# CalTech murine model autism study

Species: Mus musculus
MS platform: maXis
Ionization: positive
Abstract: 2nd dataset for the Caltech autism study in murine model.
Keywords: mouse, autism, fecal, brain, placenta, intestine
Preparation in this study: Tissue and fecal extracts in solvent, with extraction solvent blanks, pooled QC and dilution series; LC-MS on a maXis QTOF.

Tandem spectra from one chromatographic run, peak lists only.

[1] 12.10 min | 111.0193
m/z|rel_int
88.0037|1.000
97.0078|0.868
78.9969|0.320
83.9977|0.271
106.0117|0.257
98.0039|0.251
100.0111|0.198
109.0118|0.119

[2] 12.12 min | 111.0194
m/z|rel_int
97.0078|1.000
78.9976|0.980
88.0021|0.722
106.0154|0.537
100.0121|0.483
109.0166|0.477
101.0098|0.397
97.9954|0.219
103.0150|0.212

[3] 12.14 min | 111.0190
m/z|rel_int
100.0111|1.000
88.0033|0.872
109.0174|0.346
78.9981|0.307
97.0078|0.257
97.9980|0.184

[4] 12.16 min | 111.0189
m/z|rel_int
78.9981|1.000
109.0213|0.465
88.0051|0.355
83.9977|0.284
97.0096|0.251
91.0074|0.164
101.0023|0.153
98.0054|0.120
89.0004|0.093
106.0139|0.087

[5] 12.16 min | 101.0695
m/z|rel_int
101.0699|1.000
89.0038|0.092
83.0837|0.034

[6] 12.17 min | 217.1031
m/z|rel_int
217.1041|1.000
133.9290|0.073
115.9616|0.068
174.9416|0.062
199.1175|0.062
182.1239|0.060
156.1748|0.052
199.0972|0.049

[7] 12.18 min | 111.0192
m/z|rel_int
88.0046|1.000
97.0074|0.616
109.0159|0.416
100.0090|0.360
78.9981|0.224
91.0056|0.128
93.0008|0.120

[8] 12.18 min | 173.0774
m/z|rel_int
173.0778|1.000
113.0942|0.129
130.0603|0.068
87.0403|0.058

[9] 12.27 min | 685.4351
m/z|rel_int
685.4413|1.000
184.0724|0.448
87.0442|0.103
211.9966|0.046
248.0836|0.046
281.9743|0.041
247.1757|0.038
175.1198|0.034
215.1398|0.034
144.0741|0.033
234.1775|0.033
300.2968|0.033
667.6296|0.033
99.0453|0.031

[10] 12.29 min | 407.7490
m/z|rel_int
407.7490|1.000
337.1651|0.893
184.0693|0.706
95.0854|0.518
338.1832|0.473
184.9820|0.464
335.2758|0.375
176.9787|0.366
334.1777|0.357
339.1679|0.348
169.0304|0.295
258.0061|0.295
331.1729|0.295
340.1617|0.286

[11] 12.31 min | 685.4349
m/z|rel_int
685.4363|1.000
184.0724|0.642
665.4559|0.081
87.0398|0.044
124.9983|0.040
553.3424|0.030
682.4451|0.029
509.7015|0.028
166.0653|0.026
461.4763|0.026
552.3369|0.025
683.4830|0.024
147.0536|0.023
293.1735|0.023

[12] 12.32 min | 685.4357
m/z|rel_int
685.4358|1.000
184.0725|0.641
124.9996|0.055
287.1848|0.037
362.2742|0.032
606.6077|0.029
434.2367|0.028
282.2840|0.026
667.3860|0.026
270.8328|0.025
197.1593|0.024
439.8013|0.024
599.9879|0.023
328.0836|0.022

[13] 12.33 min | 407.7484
m/z|rel_int
337.1661|1.000
184.0754|0.506
339.1638|0.488
213.0430|0.286
335.1568|0.262
185.0130|0.256
226.0460|0.244
299.1406|0.238
86.0949|0.232
260.0178|0.226
183.0511|0.220
338.1703|0.220
153.9762|0.208
165.0222|0.208

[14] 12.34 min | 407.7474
m/z|rel_int
337.1636|1.000
407.7458|0.512
339.1575|0.493
189.0028|0.468
405.1656|0.224
111.1154|0.205
406.1784|0.195
215.0357|0.176
334.1586|0.176
176.9852|0.161
180.0016|0.161
166.0638|0.156
218.9438|0.156
203.0235|0.151

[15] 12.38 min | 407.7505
m/z|rel_int
339.1633|1.000
184.0703|0.674
338.1689|0.674
86.0957|0.653
199.0008|0.642
337.1643|0.642
167.0404|0.610
185.0108|0.558
179.0669|0.484
181.0206|0.463
321.9225|0.453
163.0172|0.432
189.0022|0.411
329.1753|0.389

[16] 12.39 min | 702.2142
m/z|rel_int
371.1008|1.000
184.0723|0.863
355.0703|0.565
445.1202|0.526
372.1017|0.397
429.0890|0.287
223.0613|0.275
446.1206|0.260
373.0992|0.227
266.9992|0.178
299.0603|0.172
297.0840|0.171
341.0161|0.166
447.1142|0.164

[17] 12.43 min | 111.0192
m/z|rel_int
97.0083|1.000
106.0110|0.750
78.9996|0.638
100.0087|0.413
92.9860|0.400
97.9955|0.375
83.9945|0.350

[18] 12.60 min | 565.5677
m/z|rel_int
282.2797|1.000
565.5694|0.985
310.3088|0.850
283.2813|0.248
327.3368|0.246
311.3160|0.230
299.3044|0.214
281.2959|0.188
309.3237|0.154
300.3136|0.065
328.3386|0.046
562.5175|0.043
563.5603|0.039
197.0140|0.034

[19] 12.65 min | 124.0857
m/z|rel_int
124.0855|1.000
83.0608|0.016

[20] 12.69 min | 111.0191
m/z|rel_int
100.0113|1.000
88.0042|0.824
89.0010|0.496
78.9982|0.448
97.0108|0.384
106.0099|0.272
101.0124|0.240
79.9980|0.224

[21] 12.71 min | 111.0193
m/z|rel_int
88.0030|1.000
97.0097|0.614
100.0097|0.550
83.9726|0.336
97.9969|0.293
83.9972|0.200
79.9973|0.179
106.0089|0.171
91.0078|0.143
109.0193|0.136

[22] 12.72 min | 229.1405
m/z|rel_int
229.1398|1.000
145.9553|0.366
163.9671|0.120
211.1017|0.106
146.9552|0.092
149.0696|0.081
186.1178|0.081
115.9632|0.067
148.0806|0.067
211.1309|0.067
160.9850|0.060
164.9581|0.060
183.9718|0.053
102.0877|0.042

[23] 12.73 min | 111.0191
m/z|rel_int
88.0039|1.000
97.0090|0.951
109.0172|0.528
79.0008|0.285
83.9952|0.278
101.0102|0.243
97.9978|0.201
87.9568|0.153

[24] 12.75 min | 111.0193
m/z|rel_int
88.0010|1.000
78.9977|0.905
97.0092|0.774
92.9976|0.417
98.0079|0.357
106.0105|0.298

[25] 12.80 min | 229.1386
m/z|rel_int
229.1392|1.000
148.0848|0.126
149.0770|0.123
201.1100|0.106
218.0670|0.090
168.0666|0.065
130.0864|0.058
211.1546|0.039

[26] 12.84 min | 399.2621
m/z|rel_int
378.7525|1.000
387.7562|0.604
85.0267|0.362
379.2453|0.306
380.7442|0.268
389.2420|0.268
379.7423|0.217
388.2620|0.204
97.0265|0.192
388.7476|0.192
264.2666|0.174
92.9345|0.162
117.9587|0.157
397.2922|0.149

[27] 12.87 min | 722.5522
m/z|rel_int
722.5558|1.000
184.0732|0.118
720.5714|0.081
719.5654|0.039
685.4323|0.024
557.5428|0.020
720.4625|0.016
719.5173|0.014
581.4746|0.012
361.2684|0.011
543.4327|0.011
79.0529|0.010
146.9810|0.009
578.5297|0.009

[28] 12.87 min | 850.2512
m/z|rel_int
355.0682|1.000
371.0991|0.753
184.0738|0.566
266.9947|0.432
669.4849|0.394
299.0619|0.379
793.4757|0.352
445.1215|0.341
281.0493|0.334
356.0739|0.331
146.9818|0.318
372.1019|0.318
285.0086|0.313
207.0325|0.304

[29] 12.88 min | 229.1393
m/z|rel_int
229.1400|1.000
145.9533|0.139
186.9782|0.121
172.0889|0.103
188.9779|0.097
117.9606|0.091
212.1335|0.085
184.0190|0.082
181.9650|0.079
187.9884|0.069
189.1102|0.069
90.9762|0.066
130.9634|0.066
163.9646|0.066

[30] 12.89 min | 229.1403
m/z|rel_int
229.1420|1.000
103.9642|0.141
187.9811|0.123
118.9650|0.118
182.9835|0.085
145.9496|0.076
115.9631|0.061

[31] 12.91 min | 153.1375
m/z|rel_int
153.1358|1.000
123.0929|0.047
124.9592|0.044

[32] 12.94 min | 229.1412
m/z|rel_int
229.1384|1.000
189.1114|0.141
163.9642|0.128
127.0380|0.088
184.8893|0.084
212.1168|0.061
148.0877|0.051

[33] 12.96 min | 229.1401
m/z|rel_int
229.1411|1.000
147.9512|0.142
186.9841|0.127
141.9802|0.098
148.0829|0.078
129.9611|0.075
189.1188|0.075
145.9579|0.052
142.9876|0.049
207.0155|0.049
211.1256|0.034

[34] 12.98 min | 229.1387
m/z|rel_int
229.1412|1.000
145.9586|0.180
123.1156|0.115
121.9684|0.105
115.9506|0.085
163.9618|0.085
120.9721|0.081
117.9613|0.071
188.9844|0.064
187.9818|0.058

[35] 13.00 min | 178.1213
m/z|rel_int
178.1199|1.000
119.0500|0.192
153.9356|0.088
154.9331|0.074
86.0573|0.066
91.0457|0.041

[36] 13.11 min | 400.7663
m/z|rel_int
389.2544|1.000
184.0736|0.927
371.7495|0.404
390.2543|0.385
372.2379|0.382
380.2439|0.355
371.2432|0.321
389.7555|0.260
86.0945|0.217
382.2502|0.171
380.7544|0.156
370.7493|0.135
99.0513|0.131
387.7560|0.131

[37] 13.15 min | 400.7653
m/z|rel_int
184.0724|1.000
389.2512|0.716
371.2415|0.472
389.7572|0.368
390.2595|0.256
380.2495|0.248
371.7415|0.208
380.7498|0.180
372.7441|0.143
378.7456|0.134
258.0015|0.130
390.7477|0.129
264.2734|0.097
294.1582|0.097

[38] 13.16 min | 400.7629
m/z|rel_int
184.0728|1.000
390.2554|0.511
389.2567|0.403
380.2505|0.370
371.2439|0.361
390.7560|0.305
389.7600|0.257
371.7480|0.243
295.1533|0.231
300.1628|0.194
185.0739|0.149
293.1503|0.138
372.2548|0.124
380.7661|0.124

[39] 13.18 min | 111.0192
m/z|rel_int
97.0098|1.000
88.0037|0.661
106.0129|0.500
78.9992|0.475
93.0010|0.289
100.0120|0.277
83.9955|0.223
109.0211|0.182
111.0162|0.165
88.9996|0.149
102.9511|0.145
98.0066|0.141
100.0305|0.141
101.0104|0.120

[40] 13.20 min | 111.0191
m/z|rel_int
88.0031|1.000
97.0085|0.688
100.0123|0.375
111.0190|0.227
78.9989|0.206
83.9960|0.167
109.0170|0.167
98.0014|0.127
101.0076|0.124
93.0017|0.116
89.0003|0.108
91.0085|0.069
98.0174|0.053
87.9358|0.041

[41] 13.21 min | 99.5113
m/z|rel_int
97.0081|1.000
88.0045|0.637
78.9982|0.459
80.9958|0.355
79.9967|0.230
98.0042|0.207
83.9953|0.178
88.9296|0.156
89.1119|0.141

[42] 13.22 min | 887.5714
m/z|rel_int
627.5355|1.000
628.5335|0.366
341.3029|0.265
283.0172|0.132
629.5478|0.120
885.5547|0.107
184.0674|0.065
164.9955|0.046
284.0215|0.042
267.2697|0.040
623.5024|0.038
625.5116|0.038
123.1160|0.036
632.5585|0.034

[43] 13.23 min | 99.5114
m/z|rel_int
88.0018|1.000
84.0017|0.835
98.0030|0.824
97.0068|0.718
78.9985|0.706
89.0006|0.282
97.0300|0.141

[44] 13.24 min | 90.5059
m/z|rel_int
88.0034|1.000
78.9969|0.411
79.9968|0.197
88.9978|0.038

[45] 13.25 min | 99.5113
m/z|rel_int
88.0032|1.000
97.0087|0.513
98.0053|0.444
78.9989|0.405
89.0019|0.362
83.9961|0.179
94.0000|0.080
74.9369|0.074
92.9862|0.071
92.9469|0.057
93.0876|0.048
89.9388|0.031

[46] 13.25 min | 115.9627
m/z|rel_int
115.9635|1.000
74.9376|0.162
92.9477|0.145
102.9433|0.069
113.9438|0.037
101.9530|0.027

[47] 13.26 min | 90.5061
m/z|rel_int
88.0036|1.000
78.9977|0.354
83.9969|0.090
88.9990|0.022

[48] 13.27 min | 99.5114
m/z|rel_int
88.0036|1.000
97.0088|0.654
98.0036|0.610
88.9998|0.203
78.9977|0.198
74.9344|0.132
91.0099|0.109
90.0000|0.077
91.9861|0.071
79.9979|0.055

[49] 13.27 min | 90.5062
m/z|rel_int
88.0030|1.000
78.9982|0.261
89.0014|0.129
83.9955|0.101
87.0050|0.095
82.9955|0.054
77.9988|0.044
79.9950|0.035

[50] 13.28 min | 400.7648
m/z|rel_int
184.0726|1.000
389.2561|0.726
371.2467|0.432
390.2551|0.338
380.2513|0.336
389.7548|0.244
381.2556|0.157
390.7549|0.122
371.7475|0.119
378.7614|0.112
294.1561|0.102
372.2408|0.099
380.7519|0.089
86.0947|0.089

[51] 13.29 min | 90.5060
m/z|rel_int
88.0032|1.000
78.9984|0.227
77.9986|0.081
83.9955|0.071
89.0051|0.024
88.0286|0.021
84.9436|0.020

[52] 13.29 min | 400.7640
m/z|rel_int
184.0726|1.000
389.2557|0.942
371.2456|0.338
389.7559|0.310
390.2550|0.310
380.2505|0.261
371.7507|0.210
372.2461|0.157
390.7550|0.156
380.7525|0.134
381.2507|0.129
378.7526|0.117
379.2529|0.100
379.7496|0.063

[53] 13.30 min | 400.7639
m/z|rel_int
389.2553|1.000
184.0715|0.847
371.2462|0.641
390.2531|0.473
380.2506|0.425
389.7563|0.371
390.7524|0.208
381.2541|0.190
380.7529|0.186
379.2498|0.169
294.1593|0.161
371.7455|0.133
378.7504|0.122
372.2377|0.120

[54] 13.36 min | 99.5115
m/z|rel_int
87.0036|1.000
88.0025|0.848
97.0080|0.752
79.9953|0.543
96.0073|0.390
89.0016|0.305
83.9962|0.300
93.0029|0.291
78.9983|0.238
96.9909|0.171
98.0053|0.171
95.9149|0.167
82.9942|0.152
77.9989|0.067

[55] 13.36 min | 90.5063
m/z|rel_int
87.0028|1.000
88.0030|0.424
77.9973|0.333
78.9983|0.212
82.9968|0.072
83.9955|0.042
79.0183|0.041
89.0021|0.028
80.0005|0.026

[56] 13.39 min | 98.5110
m/z|rel_int
87.0025|1.000
96.0096|0.762
88.0027|0.694
97.0081|0.660
88.9997|0.208
77.9960|0.204
83.9973|0.183
78.9995|0.145
85.9884|0.136
95.0517|0.123
93.0027|0.102
86.9752|0.098

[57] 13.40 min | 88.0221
m/z|rel_int
86.0077|1.000
77.9981|0.855
79.0177|0.136
86.0485|0.053

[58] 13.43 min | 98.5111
m/z|rel_int
87.0032|1.000
88.0043|0.581
77.9998|0.216
82.9971|0.170
78.9981|0.160
97.0074|0.114
96.0092|0.107
89.9903|0.091
88.9996|0.061
83.9934|0.056

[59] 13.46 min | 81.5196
m/z|rel_int
79.0170|1.000
75.0105|0.045
74.9678|0.024

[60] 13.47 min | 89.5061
m/z|rel_int
87.0031|1.000
77.9981|0.363
86.0060|0.077
82.9951|0.059
88.0047|0.041
77.0004|0.032

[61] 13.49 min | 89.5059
m/z|rel_int
87.0033|1.000
77.9977|0.234
86.0053|0.063
82.9956|0.054
77.0011|0.021

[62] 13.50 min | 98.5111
m/z|rel_int
87.0039|1.000
96.0085|0.582
97.0088|0.328
88.0038|0.279
77.9976|0.253
82.9964|0.218
86.0024|0.104
92.0006|0.060
95.0075|0.058
93.0406|0.054
90.0074|0.053
87.1218|0.043
80.0018|0.041
87.0836|0.041

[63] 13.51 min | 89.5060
m/z|rel_int
87.0033|1.000
77.9979|0.277
86.0052|0.123
82.9958|0.111
77.0038|0.025

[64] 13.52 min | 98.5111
m/z|rel_int
87.0033|1.000
77.9974|0.405
88.0045|0.237
96.0078|0.209
86.0054|0.129
77.0020|0.114
97.0081|0.059
77.0234|0.047
82.9970|0.037
77.9671|0.034
78.0999|0.033
78.9994|0.030
95.0091|0.028
89.0957|0.025

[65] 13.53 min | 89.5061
m/z|rel_int
87.0033|1.000
77.9982|0.417
86.0048|0.116
82.9962|0.073
88.0010|0.033

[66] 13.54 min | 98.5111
m/z|rel_int
87.0030|1.000
96.0078|0.302
77.9984|0.257
82.9947|0.095
97.0085|0.048
89.9635|0.045
76.9996|0.043
82.0648|0.039
96.9931|0.036
89.0017|0.029
87.0910|0.028
90.9493|0.028
87.0610|0.025
87.0321|0.023

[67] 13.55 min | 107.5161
m/z|rel_int
95.0195|1.000
86.0077|0.552
104.0210|0.418
100.9452|0.403

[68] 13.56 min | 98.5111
m/z|rel_int
87.0034|1.000
96.0075|0.314
77.9989|0.165
82.9957|0.161
90.0088|0.106
79.0000|0.084
88.0105|0.051
81.9917|0.047
88.9990|0.047
86.0083|0.044
97.0098|0.044
89.9645|0.043
92.0029|0.030
76.9984|0.027

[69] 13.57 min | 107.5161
m/z|rel_int
86.0062|1.000
97.9537|0.729
76.9999|0.559
95.0087|0.525
97.9678|0.508
93.0116|0.458
82.9799|0.373
75.0080|0.356
103.0763|0.271
93.1108|0.220
98.9437|0.186

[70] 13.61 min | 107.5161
m/z|rel_int
84.0146|1.000
86.0071|0.889
93.0188|0.755
81.9982|0.689
75.0091|0.622
97.9866|0.600
98.9479|0.578
79.9412|0.533
101.8580|0.333

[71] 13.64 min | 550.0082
m/z|rel_int
526.9932|1.000
527.4950|0.200
133.9662|0.134
527.9982|0.109
115.9583|0.081
538.4991|0.074
525.9960|0.058
470.9866|0.038
538.0113|0.038
538.9977|0.037
517.9753|0.036
151.9851|0.035
536.9966|0.033
508.9862|0.032

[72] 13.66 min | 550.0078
m/z|rel_int
526.9921|1.000
115.9586|0.253
527.4933|0.216
538.5027|0.097
133.9699|0.078
527.9928|0.046
229.9190|0.038
528.9839|0.037
342.9234|0.035
339.9357|0.033
324.8566|0.032
525.9950|0.029
482.8211|0.027
117.9564|0.027

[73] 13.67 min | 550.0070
m/z|rel_int
526.9933|1.000
115.9577|0.219
133.9686|0.180
525.9947|0.125
527.4928|0.110
527.9973|0.088
538.4962|0.081
247.9328|0.079
229.9194|0.066
117.9597|0.058
166.9408|0.051
184.9524|0.051
526.4902|0.050
339.9416|0.047

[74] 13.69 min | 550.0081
m/z|rel_int
526.9937|1.000
115.9584|0.343
527.4918|0.187
527.9849|0.097
538.4998|0.077
496.4859|0.069
525.9907|0.054
528.5014|0.052
528.9896|0.045
460.6895|0.042
133.9670|0.041
248.9122|0.039
229.9247|0.039
543.9680|0.039

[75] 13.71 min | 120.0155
m/z|rel_int
108.0149|1.000
109.0120|0.269
99.0094|0.206
113.9619|0.166
112.9794|0.145
111.9614|0.096
114.9770|0.094
96.0111|0.089
117.0233|0.087
94.0035|0.084
98.0186|0.082
99.0325|0.075
105.0152|0.070
90.9022|0.063

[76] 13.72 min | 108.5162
m/z|rel_int
87.0033|1.000
77.9978|0.405
86.0053|0.395
96.0078|0.369
99.9472|0.181
82.9959|0.134
77.0021|0.085
98.0104|0.077
99.0108|0.044
90.0096|0.030
105.0129|0.028
95.0253|0.024
81.9975|0.022
96.9967|0.021

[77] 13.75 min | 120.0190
m/z|rel_int
108.0150|1.000
111.9677|0.551
99.0092|0.343
118.0207|0.280
112.9774|0.227
113.9611|0.208
87.0041|0.169
117.0134|0.155
81.9422|0.130
89.9634|0.101
90.9039|0.101
97.9500|0.087
98.9498|0.058

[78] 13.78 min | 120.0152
m/z|rel_int
108.0145|1.000
111.9675|0.243
113.9641|0.222
99.0087|0.178
112.9790|0.172
97.9525|0.105
90.9021|0.086
117.0134|0.080
118.0217|0.069
87.9990|0.067
77.9337|0.063
99.9572|0.057
89.9611|0.055
94.9376|0.055

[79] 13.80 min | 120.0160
m/z|rel_int
108.0131|1.000
113.9608|0.342
97.9511|0.272
111.9671|0.196
112.9799|0.187
99.0095|0.151
109.0063|0.133
117.0098|0.079
112.9577|0.074
74.9528|0.072
100.0109|0.068
93.0690|0.063
97.9849|0.052
102.0537|0.045

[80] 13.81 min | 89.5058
m/z|rel_int
87.0031|1.000
77.9978|0.299
82.9959|0.074
86.0055|0.069
77.0001|0.023

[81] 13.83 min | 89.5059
m/z|rel_int
87.0033|1.000
77.9979|0.353
86.0058|0.087
82.9954|0.084
77.0001|0.040
81.9979|0.023

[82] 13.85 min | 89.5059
m/z|rel_int
87.0032|1.000
77.9981|0.301
82.9956|0.082
86.0058|0.077
77.0001|0.029

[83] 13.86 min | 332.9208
m/z|rel_int
281.9102|1.000
309.9087|0.913
186.8759|0.529
222.8957|0.520
204.8876|0.447
236.8763|0.437
214.8822|0.422
308.8976|0.379
201.8659|0.330
263.8970|0.286
245.8896|0.267
289.9121|0.267
255.8407|0.257
254.8805|0.243

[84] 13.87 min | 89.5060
m/z|rel_int
87.0031|1.000
77.9980|0.331
82.9954|0.103
86.0058|0.076
77.0000|0.060

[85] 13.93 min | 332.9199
m/z|rel_int
309.9038|1.000
218.8665|0.434
245.8884|0.361
281.9124|0.329
204.8933|0.309
190.8713|0.305
243.9023|0.301
229.8935|0.285
222.9002|0.273
291.9024|0.229
236.8768|0.225
204.8430|0.221
214.8820|0.217
215.8825|0.205

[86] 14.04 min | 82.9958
m/z|rel_int
77.9961|1.000
82.9968|0.723
77.0005|0.337
78.9952|0.181

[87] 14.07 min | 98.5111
m/z|rel_int
87.0030|1.000
86.0043|0.396
96.0115|0.230
77.9979|0.176
78.9987|0.130
89.0075|0.080
93.0005|0.047
97.0050|0.042
77.0004|0.041
89.9619|0.041
82.9960|0.039
90.9455|0.034

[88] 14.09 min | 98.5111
m/z|rel_int
87.0041|1.000
77.9981|0.414
96.0082|0.234
86.0031|0.088
78.9991|0.080
88.0025|0.056
76.9992|0.045
97.0078|0.036
88.9523|0.032
90.0081|0.030
87.0827|0.021

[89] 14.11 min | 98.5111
m/z|rel_int
87.0033|1.000
77.9976|0.260
96.0080|0.185
97.0083|0.163
82.9948|0.143
86.0070|0.051
90.0042|0.043
85.9480|0.038
77.0017|0.037
96.9583|0.035
87.1217|0.027
87.0441|0.024
90.9483|0.021

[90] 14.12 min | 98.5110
m/z|rel_int
87.0032|1.000
96.0085|0.247
77.9985|0.221
86.0072|0.221
89.0030|0.147
97.0087|0.103
82.9943|0.066
88.0039|0.059
78.9981|0.057
90.9463|0.037

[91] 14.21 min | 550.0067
m/z|rel_int
526.9943|1.000
527.4877|0.213
527.9937|0.163
115.9585|0.081
538.4886|0.079
470.9806|0.066
525.9495|0.061
528.4902|0.058
413.7641|0.055
449.6707|0.053
482.3308|0.053
504.2748|0.052
538.9687|0.052
341.9304|0.050
